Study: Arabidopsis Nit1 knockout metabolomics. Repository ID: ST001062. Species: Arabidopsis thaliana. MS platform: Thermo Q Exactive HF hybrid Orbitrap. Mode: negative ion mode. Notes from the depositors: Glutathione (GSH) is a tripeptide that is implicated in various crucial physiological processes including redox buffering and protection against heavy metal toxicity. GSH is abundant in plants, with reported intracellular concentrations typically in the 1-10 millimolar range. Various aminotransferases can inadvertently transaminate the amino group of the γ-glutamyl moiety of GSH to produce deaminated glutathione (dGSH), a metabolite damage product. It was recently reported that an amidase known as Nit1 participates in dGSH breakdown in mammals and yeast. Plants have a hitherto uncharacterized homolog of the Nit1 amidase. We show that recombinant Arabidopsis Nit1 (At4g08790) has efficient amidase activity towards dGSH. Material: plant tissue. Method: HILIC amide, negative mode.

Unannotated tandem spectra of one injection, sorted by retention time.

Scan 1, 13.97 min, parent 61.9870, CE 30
# STRONG (over 25%)
61.987

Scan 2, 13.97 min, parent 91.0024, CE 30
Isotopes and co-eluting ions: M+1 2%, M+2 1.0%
# STRONG (over 25%)
52.788, 58.287, 77.547

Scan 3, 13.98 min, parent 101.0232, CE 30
# STRONG (over 25%)
59.012, 73.028, 101.023
# MEDIUM (5 to 25%)
55.919

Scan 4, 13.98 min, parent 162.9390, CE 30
# STRONG (over 25%)
61.987
# WEAK (up to 5%)
116.920

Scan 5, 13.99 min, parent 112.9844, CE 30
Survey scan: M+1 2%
# STRONG (over 25%)
69.481, 78.683

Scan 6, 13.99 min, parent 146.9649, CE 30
# STRONG (over 25%)
61.987

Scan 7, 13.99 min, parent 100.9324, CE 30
# STRONG (over 25%)
73.028, 100.932
# MEDIUM (5 to 25%)
59.013
# WEAK (up to 5%)
51.987

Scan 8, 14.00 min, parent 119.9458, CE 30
# STRONG (over 25%)
61.987
# MEDIUM (5 to 25%)
65.848, 89.273
# WEAK (up to 5%)
57.001, 89.217

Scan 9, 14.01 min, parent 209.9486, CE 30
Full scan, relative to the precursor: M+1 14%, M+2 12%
# STRONG (over 25%)
61.987, 209.949

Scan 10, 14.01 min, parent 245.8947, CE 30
# STRONG (over 25%)
61.987, 199.901, 245.895
# WEAK (up to 5%)
75.950, 85.084, 154.993

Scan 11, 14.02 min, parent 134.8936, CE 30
# STRONG (over 25%)
134.894
# WEAK (up to 5%)
62.966, 108.967

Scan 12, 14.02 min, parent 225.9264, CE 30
# STRONG (over 25%)
61.987, 225.926
# WEAK (up to 5%)
87.999, 199.211
